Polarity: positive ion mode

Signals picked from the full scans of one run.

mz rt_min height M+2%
542.561 6.02 5.2e3 -
240.099 6.02 4.6e3 -
550.304 6.02 4.0e3 -
431.315 6.02 3.7e3 -
372.526 6.02 3.2e3 -
437.372 6.02 3.0e3 -
558.288 6.03 1.2e4 12
313.636 6.03 1.1e4 -
588.313 6.03 7.4e3 -
551.311 6.03 4.3e3 -
327.076 6.03 4.8e3 -
237.002 6.04 3.8e3 -
472.339 6.04 3.3e3 -
436.283 6.05 1.2e4 -
231.907 6.07 5.5e3 -
289.153 6.07 4.3e3 -
256.954 6.07 3.5e3 -
330.335 6.07 7.8e3 -
125.085 6.07 4.8e3 -
603.529 6.07 3.5e3 -
255.945 6.09 9.8e3 -
448.341 6.09 1.4e4 -
386.325 6.09 8.6e3 -
272.933 6.09 7.0e3 -
236.999 6.09 4.3e3 -
790.560 6.09 3.4e3 -
272.936 6.11 7.0e3 -
235.169 6.12 1.0e4 -
125.088 6.12 4.1e3 -
376.330 6.12 3.8e3 -
149.082 6.13 3.4e3 -
508.340 6.13 2.1e4 -
255.945 6.13 1.0e4 -
273.646 6.13 5.1e3 -
603.528 6.13 4.0e3 -
476.272 6.14 5.2e3 -
126.990 6.14 4.3e3 -
286.307 6.14 4.3e3 -
492.237 6.14 4.2e3 -
449.193 6.14 3.7e3 -
597.497 6.14 3.5e3 28
246.623 6.15 7.6e3 -
570.354 6.15 6.1e3 -
236.999 6.15 4.0e3 -
603.537 6.15 3.2e3 -
340.320 6.16 1.4e4 -
462.296 6.16 2.0e4 -
268.656 6.16 1.4e4 -
259.658 6.16 4.7e3 -
782.564 6.16 3.7e3 -
496.743 6.17 2.0e4 -
515.314 6.17 1.9e4 -
597.282 6.17 1.9e4 -
276.654 6.17 1.8e4 -
534.295 6.17 1.6e4 13
478.327 6.17 1.4e4 -
268.660 6.17 1.3e4 -
603.295 6.17 1.2e4 -
336.221 6.17 1.2e4 -
301.634 6.17 1.0e4 -
459.247 6.17 8.7e3 -
518.551 6.17 7.6e3 -
496.855 6.17 5.8e3 -
421.335 6.17 5.2e3 -
598.276 6.17 4.8e3 -
318.117 6.17 4.5e3 -
259.654 6.17 4.3e3 -
335.188 6.17 3.4e3 -
758.566 6.17 3.1e3 -
276.650 6.17 1.6e4 -
564.311 6.17 8.3e3 26
280.170 6.17 7.8e3 -
295.193 6.17 5.7e3 -
586.301 6.17 3.7e3 -
665.262 6.17 3.2e3 -
240.099 6.18 1.7e4 -
318.124 6.18 4.3e3 -
279.092 6.20 9.9e3 -
125.083 6.20 4.6e3 -
272.936 6.20 6.1e3 -
147.035 6.21 3.7e3 -
354.284 6.21 3.0e3 -
256.954 6.21 3.0e3 -
790.553 6.22 3.3e3 -
231.907 6.22 5.1e3 -
229.139 6.22 4.2e3 -
184.002 6.23 9.8e3 -
73.531 6.23 4.9e3 -
218.151 6.23 3.7e3 -
272.933 6.23 6.4e3 -
337.273 6.23 3.6e3 -
303.232 6.24 1.2e4 -
301.074 6.24 4.1e3 -
217.104 6.24 4.1e3 -
603.536 6.24 4.0e3 -
704.583 6.24 3.8e3 -
796.535 6.25 1.2e4 -
184.984 6.25 4.1e3 -
758.575 6.25 3.3e3 -
801.492 6.25 3.0e3 -
796.543 6.25 1.1e4 -
117.959 6.25 3.1e3 -
234.040 6.25 3.0e3 -
292.655 6.26 1.2e4 -
237.002 6.26 4.0e3 -
532.381 6.26 3.3e3 -
336.309 6.27 1.5e4 -
757.468 6.27 1.2e4 -
255.628 6.27 1.1e4 -
538.246 6.27 6.9e3 -
365.136 6.27 6.0e3 -
329.208 6.27 4.5e3 -
530.322 6.27 3.9e3 -
555.235 6.27 3.9e3 -
510.207 6.27 3.3e3 -
291.253 6.27 1.9e4 -
336.312 6.27 1.7e4 -
568.338 6.27 6.8e3 -
380.334 6.27 6.7e3 -
151.096 6.27 5.8e3 -
473.267 6.27 5.7e3 -
288.600 6.27 3.9e3 -
510.219 6.27 3.5e3 -
736.514 6.27 3.1e3 -
371.766 6.27 3.1e3 -
490.223 6.28 6.9e3 -
282.277 6.28 5.2e3 -
433.229 6.28 4.1e3 -
513.261 6.28 1.1e4 -
450.357 6.28 5.5e3 -
618.246 6.28 5.4e3 -
619.262 6.28 5.4e3 -
691.462 6.28 4.6e3 -
692.485 6.28 3.7e3 -
307.262 6.28 3.5e3 -
729.412 6.28 3.0e3 -
513.266 6.29 1.1e4 -
502.349 6.29 9.2e3 -
586.306 6.29 8.9e3 -
505.275 6.29 4.4e3 -
472.215 6.29 4.3e3 -
463.762 6.29 3.3e3 -
987.567 6.29 1.7e4 15
486.301 6.29 9.2e3 -
647.435 6.29 7.4e3 -
259.147 6.29 5.6e3 -
752.942 6.29 5.5e3 -
519.558 6.29 4.6e3 -
474.746 6.29 3.8e3 -
343.194 6.29 3.7e3 -
472.768 6.29 3.6e3 -
664.243 6.30 5.1e3 -
685.393 6.30 4.8e3 -
993.119 6.30 4.1e3 -
558.808 6.30 4.0e3 -
540.316 6.30 3.8e3 -
296.623 6.30 3.7e3 -
648.271 6.30 3.3e3 -
971.589 6.30 3.2e3 -
319.118 6.30 3.2e3 -
681.235 6.30 3.1e3 -
444.367 6.31 1.8e4 -
598.276 6.31 1.3e4 -
527.301 6.31 1.2e4 -
277.665 6.31 1.1e4 -
260.159 6.31 1.0e4 -
342.335 6.31 1.0e4 -
482.735 6.31 9.9e3 -
788.983 6.31 9.7e3 -
997.673 6.31 7.3e3 -
148.532 6.31 6.8e3 -
991.989 6.31 6.4e3 -
595.261 6.31 6.3e3 -
336.221 6.31 6.3e3 -
291.617 6.31 6.1e3 -
499.576 6.31 6.1e3 -
771.959 6.31 5.8e3 -
302.635 6.31 5.4e3 -
136.930 6.31 4.8e3 -
298.145 6.31 4.6e3 -
773.971 6.31 4.5e3 -
730.405 6.31 4.3e3 -
314.031 6.31 4.2e3 -
296.057 6.31 4.2e3 -
326.111 6.31 4.1e3 -
319.610 6.31 4.1e3 -
290.176 6.31 3.8e3 -
544.778 6.31 3.6e3 -
304.610 6.31 3.5e3 -
269.647 6.31 2.0e4 -
500.848 6.31 1.6e4 -
500.681 6.31 1.6e4 -
258.643 6.31 1.6e4 -
502.104 6.31 1.5e4 -
755.988 6.31 1.5e4 -
351.202 6.31 1.3e4 -
525.300 6.31 1.3e4 -
374.188 6.31 1.2e4 -
297.147 6.31 9.2e3 -
499.476 6.31 8.2e3 -
